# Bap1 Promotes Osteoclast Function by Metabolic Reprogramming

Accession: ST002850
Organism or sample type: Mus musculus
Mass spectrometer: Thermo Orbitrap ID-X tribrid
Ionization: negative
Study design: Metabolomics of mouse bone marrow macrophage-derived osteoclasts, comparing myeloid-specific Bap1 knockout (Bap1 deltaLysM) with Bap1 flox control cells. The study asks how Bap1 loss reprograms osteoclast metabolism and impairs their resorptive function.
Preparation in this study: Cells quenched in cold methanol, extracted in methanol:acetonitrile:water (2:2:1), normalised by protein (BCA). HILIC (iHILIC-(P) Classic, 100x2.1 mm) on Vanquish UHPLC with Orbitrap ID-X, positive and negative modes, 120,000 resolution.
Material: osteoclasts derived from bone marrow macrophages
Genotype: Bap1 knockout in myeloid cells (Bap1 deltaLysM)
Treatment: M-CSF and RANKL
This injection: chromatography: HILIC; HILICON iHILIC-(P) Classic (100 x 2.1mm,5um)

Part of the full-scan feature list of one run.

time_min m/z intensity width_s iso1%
11.85 81.991 2.5e4 19 -
11.85 840.704 2.3e4 8 -
11.85 396.874 2.3e4 12 -
11.85 168.962 2.3e4 26 -
11.85 402.884 2.2e4 15 -
11.85 190.944 2.2e4 20 -
11.85 338.930 2.1e4 13 -
11.85 248.961 2.0e4 17 -
11.85 538.834 2.0e4 14 -
11.85 98.022 2.0e4 19 -
11.85 500.822 1.9e4 15 -
11.85 620.777 1.8e4 15 40
11.85 144.973 1.7e4 22 -
11.85 354.924 1.7e4 13 -
11.85 461.839 1.6e4 12 -
11.85 840.689 1.5e4 10 -
11.85 378.864 1.5e4 12 -
11.85 228.925 1.4e4 15 -
11.85 80.012 1.3e4 20 -
11.85 376.370 1.1e4 15 -
11.85 180.926 9.6e3 17 -
11.85 409.356 9.5e3 10 -
11.85 134.973 6.7e3 19 -
11.85 182.013 6.5e3 19 -
11.85 199.955 5.7e3 13 -
11.85 378.886 5.6e3 12 -
11.85 196.956 4.7e3 15 -
11.85 152.978 4.4e3 15 -
11.85 228.943 4.4e3 17 -
11.88 498.847 3.6e4 15 -
11.88 734.738 3.3e4 10 -
11.88 620.786 3.0e4 12 24
11.88 363.888 2.8e4 12 -
11.88 500.826 1.7e4 15 -
11.88 604.804 1.7e4 12 -
11.88 166.962 1.6e4 25 -
11.88 144.979 1.5e4 17 -
11.88 644.806 1.1e4 10 -
11.88 165.973 1.0e4 15 -
11.88 162.964 1.0e4 20 -
